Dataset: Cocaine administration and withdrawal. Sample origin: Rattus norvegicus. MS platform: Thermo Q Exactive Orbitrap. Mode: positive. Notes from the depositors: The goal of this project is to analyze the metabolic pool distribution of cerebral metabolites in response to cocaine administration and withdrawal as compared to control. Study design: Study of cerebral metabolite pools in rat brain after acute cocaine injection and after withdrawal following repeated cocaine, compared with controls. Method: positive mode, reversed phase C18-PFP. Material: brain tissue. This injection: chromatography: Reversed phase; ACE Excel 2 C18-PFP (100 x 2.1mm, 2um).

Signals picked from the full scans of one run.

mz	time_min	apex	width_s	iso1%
238.2	2.12	9.6e4	2	-
237.3	2.12	6.0e4	2	-
509.7	2.12	5.7e4	3	-
510.7	2.12	3.9e4	3	52
513.7	2.12	3.3e4	2	-
627.1	2.12	3.0e4	5	51
389.0	2.12	2.8e4	2	-
937.2	2.12	2.7e4	2	39
541.9	2.13	5.1e4	2	52
528.3	2.13	3.0e4	3	-
361.6	2.13	2.7e4	2	-
240.1	2.14	9.5e4	2	-
519.9	2.14	7.6e4	2	24
255.0	2.14	6.6e4	2	-
257.0	2.14	5.4e4	2	-
367.5	2.14	4.0e4	2	-
380.3	2.14	3.8e4	4	-
306.2	2.14	2.6e4	2	-
357.3	2.14	7.9e4	2	-
423.4	2.14	7.6e4	3	-
295.1	2.14	6.4e4	2	17
634.6	2.14	4.0e4	2	42
280.0	2.14	3.1e4	4	-
570.5	2.14	2.9e4	2	39
370.7	2.15	2.8e4	3	-
259.0	2.16	4.6e4	5	-
264.0	2.16	3.2e4	2	-
393.2	2.16	2.7e4	2	-
316.2	2.16	7.0e4	2	23
445.9	2.16	3.5e4	4	-
445.1	2.16	3.0e4	5	-
251.2	2.18	3.3e4	2	-
218.1	2.18	2.9e4	5	-
588.4	2.18	2.9e4	2	-
253.1	2.19	3.0e4	2	-
416.1	2.19	3.9e4	2	-
337.8	2.19	3.9e4	2	-
505.2	2.19	3.5e4	2	45
161.1	2.19	2.8e4	21	-
300.4	2.20	6.6e4	2	-
